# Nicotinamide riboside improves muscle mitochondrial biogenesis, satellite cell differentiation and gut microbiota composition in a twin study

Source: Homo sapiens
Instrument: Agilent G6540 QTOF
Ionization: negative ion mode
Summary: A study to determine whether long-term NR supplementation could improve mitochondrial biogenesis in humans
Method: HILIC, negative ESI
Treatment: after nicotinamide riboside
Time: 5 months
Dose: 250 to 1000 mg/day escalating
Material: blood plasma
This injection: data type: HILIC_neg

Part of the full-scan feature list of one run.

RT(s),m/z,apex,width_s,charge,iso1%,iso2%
29,843.009,1.1e3,12,-,-,-
29,364.995,1.1e3,6,-,-,-
29,817.006,1.1e3,11,-,-,-
29,795.004,1.1e3,39,-,-,-
29,777.002,1.0e3,18,-,-,-
29,879.007,1.0e3,12,-,-,-
29,791.002,1.0e3,15,-,-,-
29,861.004,1.0e3,10,-,-,-
29,921.017,9.0e2,9,-,-,-
29,961.011,8.8e2,33,-,-,-
29,905.011,8.8e2,21,-,-,-
29,849.006,8.7e2,22,-,-,-
29,1001.010,8.0e2,5,-,-,-
29,937.007,7.9e2,4,-,-,-
29,811.009,1.2e3,19,-,-,-
29,168.991,1.1e3,10,-,-,-
29,670.999,1.1e3,27,-,-,-
29,909.004,9.4e2,23,-,-,-
29,1025.010,8.4e2,6,-,-,-
29,975.008,8.1e2,6,-,-,-
30,747.003,1.2e3,39,-,-,-
30,963.015,1.1e3,12,-,-,-
30,831.003,1.0e3,42,-,-,-
30,238.995,1.0e3,6,-,-,-
30,865.012,9.6e2,24,-,-,-
30,927.007,9.1e2,12,-,-,-
31,805.006,1.0e3,24,-,-,-
31,911.010,8.5e2,19,-,-,-
31,935.012,8.2e2,8,-,-,-
31,717.002,1.2e3,21,-,-,-
31,761.004,1.0e3,13,-,-,-
31,919.003,1.0e3,6,-,-,-
31,923.011,9.2e2,14,-,-,-
31,955.016,8.7e2,6,-,-,-
31,236.980,8.6e2,4,-,-,-
31,853.013,8.5e2,9,-,-,-
32,641.004,1.1e3,5,-,-,-
32,813.007,1.0e3,16,-,-,-
32,869.012,8.8e2,14,-,-,-
32,625.000,1.2e3,35,-,-,-
32,731.007,1.1e3,10,-,-,-
32,727.008,1.0e3,17,-,-,-
32,786.998,9.5e2,11,-,-,-
32,411.002,9.2e2,4,-,-,-
32,685.011,8.5e2,5,-,-,-
32,247.000,7.9e2,13,-,-,-
34,543.004,1.0e3,6,-,-,-
34,871.012,8.9e2,15,-,-,-
35,814.996,9.8e2,5,-,-,-
35,741.005,9.5e2,12,-,-,-
37,684.999,1.0e3,18,-,-,-
37,212.996,1.2e3,10,-,-,-
38,468.988,1.2e3,6,-,-,-
38,360.992,1.0e3,10,-,-,-
38,689.012,9.1e2,3,-,-,-
38,875.013,8.6e2,15,-,-,-
39,612.997,1.1e3,6,-,-,-
39,242.989,1.1e3,5,-,-,-
39,398.997,1.1e3,10,-,-,-
39,679.005,1.0e3,20,-,-,-
39,745.009,9.3e2,6,-,-,-
39,739.004,9.3e2,13,-,-,-
39,757.010,9.2e2,6,-,-,-
39,266.991,9.1e2,6,-,-,-
39,943.006,8.0e2,24,-,-,-
39,901.010,7.9e2,12,-,-,-
40,649.006,1.2e3,4,-,-,-
40,289.000,1.2e3,7,-,-,-
40,561.000,1.2e3,24,-,-,-
40,496.999,1.2e3,16,-,-,-
40,362.999,1.1e3,4,-,-,-
40,622.997,1.1e3,4,-,-,-
40,524.996,1.1e3,92,-,-,-
40,725.006,1.1e3,13,-,-,-
40,701.003,1.0e3,7,-,-,-
40,520.996,9.7e2,7,-,-,-
40,250.996,9.7e2,13,-,-,-
40,224.997,9.4e2,12,-,-,-
40,681.007,9.0e2,4,-,-,-
40,861.013,8.2e2,6,-,-,-
40,615.006,1.2e3,6,-,-,-
40,592.995,1.1e3,8,-,-,-
40,707.003,1.1e3,23,-,-,-
40,330.994,1.1e3,4,-,-,-
40,260.998,1.0e3,11,-,-,-
40,238.995,9.0e2,5,-,-,-
40,328.993,9.0e2,10,-,-,-
40,298.996,8.8e2,13,-,-,-
40,979.015,8.8e2,14,-,-,-
41,1586.139,1.2e3,2,-,-,-
41,599.000,1.2e3,14,-,-,-
41,455.002,1.2e3,12,-,-,-
41,661.003,1.2e3,17,-,-,-
41,442.995,1.1e3,18,-,-,-
41,617.000,1.1e3,28,-,-,-
41,228.993,9.6e2,15,-,-,-
41,670.992,9.1e2,9,-,-,-
42,457.000,1.2e3,7,-,-,-
42,683.007,1.2e3,17,-,-,-
42,461.002,1.2e3,13,-,-,-
42,382.998,1.1e3,6,-,-,-
42,493.003,1.1e3,10,-,-,-
42,761.005,1.1e3,17,-,-,-
42,653.002,1.0e3,12,-,-,-
42,791.017,8.7e2,7,-,-,-
42,240.990,8.0e2,7,-,-,-
42,587.006,1.2e3,7,-,-,-
42,844.999,1.2e3,12,-,-,-
42,474.993,1.1e3,10,-,-,-
42,380.995,1.1e3,7,-,-,-
42,552.998,1.1e3,26,-,-,-
42,542.997,1.1e3,7,-,-,-
42,304.986,1.1e3,5,-,-,-
42,460.995,1.1e3,20,-,-,-
42,588.999,1.0e3,14,-,-,-
42,238.997,9.0e2,7,-,-,-
42,212.981,8.7e2,4,-,-,-
42,288.993,8.6e2,14,-,-,-
42,915.004,8.0e2,4,-,-,-
43,593.003,9.8e2,10,-,-,-
43,719.009,8.8e2,3,-,-,-
43,817.008,8.8e2,5,-,-,-
43,330.998,1.2e3,6,-,-,-
43,415.003,1.1e3,3,-,-,-
43,787.007,9.4e2,33,-,-,-
43,672.998,9.4e2,12,-,-,-
43,792.531,8.2e2,10,-,-,-
43,935.014,8.1e2,6,-,-,-
44,365.000,1.1e3,6,-,-,-
44,919.018,8.8e2,7,-,-,-
44,716.998,8.8e2,9,-,-,-
44,859.009,8.4e2,20,-,-,-
45,819.005,7.9e2,18,-,-,-
45,521.002,1.1e3,4,-,-,-
45,870.547,1.0e3,11,1,59,-
46,334.990,1.2e3,7,-,-,-
46,543.005,1.1e3,8,-,-,-
46,178.881,9.6e2,5,-,-,-
46,719.002,9.2e2,12,-,-,-
46,310.996,9.1e2,10,-,-,-
46,437.003,1.2e3,6,-,-,-
46,765.002,8.6e2,13,-,-,-
46,689.005,8.2e2,10,-,-,-
47,256.985,9.0e2,7,-,-,-
47,837.004,8.5e2,12,-,-,-
48,372.995,1.1e3,15,-,-,-
48,705.010,9.4e2,4,-,-,-
48,496.996,9.2e2,3,-,-,-
48,755.009,9.0e2,18,-,-,-
48,642.995,8.5e2,4,-,-,-
48,659.000,9.7e2,7,-,-,-
48,399.000,8.6e2,10,-,-,-
49,434.991,1.2e3,11,-,-,-
49,622.994,1.1e3,8,-,-,-
49,316.992,1.0e3,8,-,-,-
49,438.991,9.7e2,6,-,-,-
49,634.993,8.5e2,10,-,-,-
49,314.990,1.1e3,4,-,-,-
49,444.996,9.1e2,14,-,-,-
50,464.995,1.2e3,9,-,-,-
50,410.996,1.0e3,8,-,-,-
50,574.992,9.5e2,13,-,-,-
51,558.994,8.9e2,12,-,-,-
51,386.996,1.0e3,7,-,-,-
51,619.006,9.8e2,6,-,-,-
51,789.000,9.7e2,28,-,-,-
51,821.001,7.9e2,6,-,-,-
52,424.991,1.1e3,8,-,-,-
52,432.993,1.0e3,4,-,-,-
52,615.007,1.0e3,7,-,-,-
52,739.002,8.5e2,7,-,-,-
52,935.014,8.5e2,10,-,-,-
52,730.998,8.3e2,13,-,-,-
52,867.009,8.0e2,7,-,-,-
53,855.657,1.1e3,4,-,-,-
53,380.999,8.3e2,8,-,-,-
53,379.000,8.5e2,6,-,-,-
54,306.999,9.7e2,7,-,-,-
54,717.002,8.6e2,9,-,-,-
54,340.995,1.2e3,3,-,-,-
54,439.000,1.2e3,12,-,-,-
54,588.995,1.0e3,11,-,-,-
54,304.989,9.4e2,11,-,-,-
54,727.000,9.0e2,13,-,-,-
54,762.995,8.7e2,6,-,-,-
54,685.005,8.6e2,3,-,-,-
54,681.008,8.3e2,9,-,-,-
54,245.000,7.9e2,4,-,-,-
55,376.993,1.2e3,2,-,-,-
55,598.999,1.0e3,3,-,-,-
55,256.988,9.1e2,4,-,-,-
55,298.996,8.6e2,12,-,-,-
55,672.998,8.4e2,8,-,-,-
55,737.002,8.1e2,9,-,-,-
56,330.991,8.6e2,7,-,-,-
56,937.003,7.9e2,10,-,-,-
56,362.989,1.1e3,4,-,-,-
56,773.582,9.4e2,3,-,-,-
56,799.004,8.8e2,29,-,-,-
56,316.994,8.4e2,4,-,-,-
56,594.993,8.1e2,9,-,-,-
57,314.993,9.9e2,6,-,-,-
57,368.988,9.7e2,5,-,-,-
57,280.984,7.9e2,9,-,-,-
57,352.995,9.0e2,6,-,-,-
58,589.003,9.6e2,9,-,-,-
58,790.569,9.0e2,2,-,-,-
58,310.995,7.9e2,6,-,-,-
59,863.010,9.7e2,13,-,-,-
59,461.000,1.0e3,4,-,-,-
59,717.011,8.3e2,4,-,-,-
59,997.023,8.0e2,3,-,-,-
60,711.003,9.6e2,25,-,-,-
60,428.994,9.0e2,9,-,-,-
60,737.531,1.0e3,5,-,-,-
60,791.008,9.3e2,17,-,-,-
61,689.004,1.2e3,13,-,-,-
61,252.992,1.0e3,11,-,-,-
61,729.004,1.0e3,20,-,-,-
61,697.008,9.3e2,7,-,-,-
61,779.003,9.3e2,34,-,-,-
61,731.010,9.3e2,6,-,-,-
61,811.004,9.1e2,31,-,-,-
61,845.002,8.7e2,11,-,-,-
62,529.004,1.2e3,8,-,-,-
62,492.997,1.2e3,21,-,-,-
62,627.008,1.2e3,7,-,-,-
62,681.000,1.2e3,16,-,-,-
62,510.997,1.2e3,15,-,-,-
62,565.000,1.2e3,10,-,-,-
62,652.998,1.2e3,23,-,-,-
62,388.993,1.2e3,12,-,-,-
62,402.996,1.1e3,24,-,-,-
62,693.007,1.1e3,10,1,58,82
62,348.996,1.1e3,33,-,-,-
62,442.997,1.1e3,24,-,-,-
62,737.004,1.1e3,15,-,-,-
62,593.001,1.1e3,7,-,-,-
62,682.996,1.1e3,24,-,-,-
62,250.994,1.1e3,23,-,-,-
62,568.999,1.1e3,23,-,-,-
62,983.003,1.1e3,4,-,-,-
62,494.997,1.0e3,19,-,-,-
62,721.006,1.0e3,32,-,-,-
62,643.002,1.0e3,47,-,-,-
62,687.003,1.0e3,59,-,-,-
62,364.994,1.0e3,21,-,-,-
62,312.990,1.0e3,12,-,-,-
62,699.004,9.7e2,33,-,-,-
62,168.991,9.5e2,11,-,-,-
62,223.001,9.3e2,7,-,-,-
62,839.007,9.2e2,19,-,-,-
62,657.000,9.2e2,62,-,-,-
62,280.993,8.6e2,9,-,-,-
62,789.012,8.5e2,4,-,-,-
62,786.998,8.3e2,6,-,-,-
62,200.998,8.3e2,7,-,-,-
62,929.012,8.1e2,13,-,-,-
62,867.004,7.9e2,4,-,-,-
62,897.010,7.9e2,13,-,-,-
62,320.991,1.2e3,7,-,-,-
62,601.003,1.2e3,26,-,-,-
62,176.998,1.2e3,5,-,-,-
62,771.013,1.2e3,8,1,38,-
62,697.003,1.2e3,34,-,-,-
62,474.996,1.2e3,13,-,-,-
62,542.995,1.2e3,16,-,-,-
62,242.991,1.2e3,15,-,-,-
62,296.994,1.1e3,7,-,-,-
62,248.998,1.1e3,11,-,-,-
62,741.006,1.1e3,20,-,-,-
62,556.996,1.1e3,13,-,-,-
62,703.006,1.1e3,15,-,-,-
62,209.004,1.1e3,6,-,-,-
62,719.004,1.1e3,7,-,-,-
62,578.993,1.1e3,10,-,-,-
62,625.000,1.1e3,28,-,-,-
62,635.003,1.1e3,23,-,-,-
62,701.006,1.1e3,24,-,-,-
62,806.995,1.1e3,6,-,-,-
62,843.006,1.0e3,19,-,-,-
62,705.002,1.0e3,28,-,-,-
62,765.005,1.0e3,21,-,-,-
62,659.005,9.9e2,15,-,-,-
62,827.000,9.3e2,10,-,-,-
62,857.009,8.9e2,28,-,-,-
62,312.996,8.9e2,6,-,-,-
62,752.997,8.8e2,9,-,-,-
62,134.865,8.5e2,7,-,-,-
62,853.006,8.4e2,31,-,-,-
62,889.006,8.1e2,13,-,-,-
62,685.008,7.9e2,4,-,-,-
62,819.008,7.9e2,37,-,-,-
63,224.996,1.2e3,7,-,-,-
63,608.998,1.2e3,15,-,-,-
63,547.001,1.2e3,10,-,-,-
63,330.997,1.2e3,5,-,-,-
63,462.999,1.2e3,11,-,-,-
63,460.994,1.2e3,7,-,-,-
63,717.002,1.2e3,17,-,-,-
63,655.000,1.1e3,73,-,-,-
63,558.998,1.1e3,11,-,-,-
63,745.001,1.1e3,38,-,-,-
63,629.009,1.1e3,10,-,-,-
63,763.004,1.0e3,11,-,-,-
63,538.997,1.0e3,24,-,-,-
63,821.004,1.0e3,11,-,-,-
63,684.999,9.9e2,7,-,-,-
63,722.998,9.8e2,21,-,-,-
63,923.000,9.7e2,12,-,-,-
63,777.007,9.2e2,17,-,-,-
63,815.007,8.9e2,24,-,-,-
63,270.994,8.8e2,3,-,-,-
63,479.175,8.6e2,2,-,-,-
63,246.983,8.2e2,23,-,-,-
63,941.010,7.9e2,19,-,-,-
63,977.012,7.8e2,9,-,-,-
64,486.996,1.2e3,15,-,-,-
64,679.003,1.1e3,13,-,-,-
64,190.994,1.1e3,8,-,-,-
64,607.002,1.1e3,24,-,-,-
64,228.992,1.1e3,34,-,-,-
64,731.003,9.9e2,10,-,-,-
64,707.003,9.8e2,9,-,-,-
64,803.002,8.9e2,19,-,-,-
64,695.004,8.2e2,18,-,-,-
64,661.006,1.2e3,12,-,-,-
64,669.005,1.1e3,11,-,-,-
64,639.000,1.1e3,41,-,-,-
64,208.985,1.0e3,10,-,-,-
64,725.001,9.9e2,12,-,-,-
64,879.010,7.8e2,20,-,-,-
64,851.007,7.8e2,19,-,-,-
65,616.998,1.2e3,39,-,-,-
65,256.986,1.2e3,16,-,-,-
65,647.001,1.0e3,13,-,-,-
65,298.994,9.7e2,13,-,-,-
65,735.009,9.0e2,17,-,-,-
65,739.001,8.3e2,15,-,-,-
65,836.997,8.0e2,13,-,-,-
66,645.004,1.1e3,17,-,-,-
66,633.000,9.9e2,11,-,-,-
66,588.996,9.6e2,12,-,-,-
67,436.995,1.2e3,17,-,-,-
67,755.000,8.0e2,27,-,-,-
67,791.000,7.9e2,7,-,-,-
67,306.999,1.2e3,6,-,-,-
67,576.998,1.1e3,21,-,-,-
67,626.995,9.8e2,8,-,-,-
67,845.012,8.2e2,11,-,-,-
68,622.996,1.2e3,9,-,-,-
68,617.008,1.0e3,6,-,-,-
68,424.993,1.0e3,14,-,-,-
68,631.005,9.7e2,23,-,-,-
68,636.351,9.4e2,4,-,-,-
68,814.994,8.3e2,5,-,-,-
69,324.993,1.2e3,6,-,-,-
69,430.995,1.1e3,7,-,-,-
69,789.014,9.2e2,8,-,-,-
69,278.994,8.8e2,5,-,-,-
70,634.332,1.2e3,2,-,-,-
70,396.994,1.1e3,28,-,-,-
70,348.999,1.1e3,4,-,-,-
70,354.993,1.1e3,12,-,-,-
70,524.335,1.0e3,3,-,-,-
70,585.003,8.6e2,4,-,-,-
70,304.995,9.7e2,5,-,-,-
70,833.008,8.1e2,55,-,-,-
71,510.254,1.2e3,3,-,-,-
71,641.000,9.9e2,30,-,-,-
71,426.995,9.9e2,12,-,-,-
71,693.001,9.7e2,9,-,-,-
71,378.994,9.2e2,11,-,-,-
71,658.996,8.7e2,6,-,-,-
71,575.002,8.6e2,4,-,-,-
71,480.994,1.2e3,9,-,-,-
71,454.995,1.2e3,11,-,-,-
71,530.999,1.1e3,26,-,-,-
71,461.000,1.1e3,13,-,-,-
71,519.001,9.3e2,5,-,-,-
71,662.996,9.0e2,7,-,-,-
71,817.010,8.6e2,7,-,-,-
71,741.007,8.5e2,26,-,-,-
71,609.012,8.3e2,4,-,-,-
71,240.991,8.0e2,15,-,-,-
71,310.989,8.0e2,7,-,-,-
72,632.318,1.2e3,3,-,-,-
72,366.995,1.0e3,24,-,-,-
72,342.988,8.7e2,7,-,-,-
72,442.990,7.9e2,12,-,-,-
73,763.002,8.1e2,7,-,-,-
73,312.994,8.0e2,8,-,-,-
73,389.000,1.1e3,4,-,-,-
73,291.006,9.7e2,7,-,-,-
73,513.001,7.9e2,6,-,-,-
74,417.002,9.4e2,7,-,-,-
74,236.979,8.4e2,16,-,-,-
74,685.002,8.0e2,20,-,-,-
75,719.010,1.1e3,10,-,-,-
75,348.995,9.5e2,16,-,-,-
